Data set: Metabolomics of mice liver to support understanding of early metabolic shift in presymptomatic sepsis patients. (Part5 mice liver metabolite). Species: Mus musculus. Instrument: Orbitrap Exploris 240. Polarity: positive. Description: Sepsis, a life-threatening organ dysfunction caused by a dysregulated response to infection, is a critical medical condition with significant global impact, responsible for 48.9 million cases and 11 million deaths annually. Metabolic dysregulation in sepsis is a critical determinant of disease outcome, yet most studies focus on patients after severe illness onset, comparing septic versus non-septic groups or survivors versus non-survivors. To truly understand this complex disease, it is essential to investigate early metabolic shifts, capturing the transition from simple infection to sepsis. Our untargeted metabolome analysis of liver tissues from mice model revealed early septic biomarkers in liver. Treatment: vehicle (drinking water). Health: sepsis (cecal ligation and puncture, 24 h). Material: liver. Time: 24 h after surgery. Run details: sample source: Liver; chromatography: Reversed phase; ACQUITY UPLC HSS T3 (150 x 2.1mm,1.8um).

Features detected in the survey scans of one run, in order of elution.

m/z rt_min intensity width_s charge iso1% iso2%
322.272 11.99 9.0e4 3 - - -
533.280 12.00 1.4e5 7 - - -
193.122 12.00 8.9e4 61 - - -
477.301 12.00 8.7e4 27 - - -
598.452 12.02 3.1e5 9 1 33 -
818.605 12.04 1.1e5 20 - - -
121.101 12.07 9.4e4 9 - - -
554.429 12.09 2.9e5 9 1 40 -
267.230 12.09 1.1e5 14 - - -
513.322 12.09 1.0e5 48 - - -
503.822 12.11 7.2e5 3 - - -
471.795 12.11 3.3e5 3 - - -
470.812 12.11 2.8e5 3 - - -
483.816 12.11 2.2e5 7 - - -
388.342 12.12 1.6e5 5 - - -
535.335 12.13 1.0e5 12 - - -
702.536 12.14 1.5e5 7 - - -
510.400 12.15 3.0e5 10 1 35 -
658.510 12.18 1.8e5 7 1 40 -
278.245 12.19 8.7e5 5 1 21 -
730.531 12.19 9.6e4 5 - - -
344.316 12.20 1.5e5 5 - - -
466.374 12.21 2.1e5 9 1 31 -
70.065 12.22 9.3e4 32 - - -
614.484 12.24 2.3e5 7 1 36 -
337.272 12.24 1.1e5 13 - - -
686.505 12.25 1.2e5 9 - - -
294.920 12.26 3.6e5 6 - - -
297.279 12.26 2.0e5 8 - - -
570.458 12.27 2.9e5 7 - - -
474.415 12.27 1.1e5 29 - - -
285.298 12.29 9.4e4 64 - - -
213.160 12.30 8.8e4 24 - - -
526.431 12.32 3.0e5 7 1 33 -
642.479 12.32 2.2e5 7 1 38 -
480.373 12.32 1.1e5 30 - - -
477.301 12.32 1.1e5 28 - - -
483.408 12.34 8.8e4 6 - - -
503.822 12.36 6.6e5 3 - - -
471.795 12.36 3.4e5 6 - - -
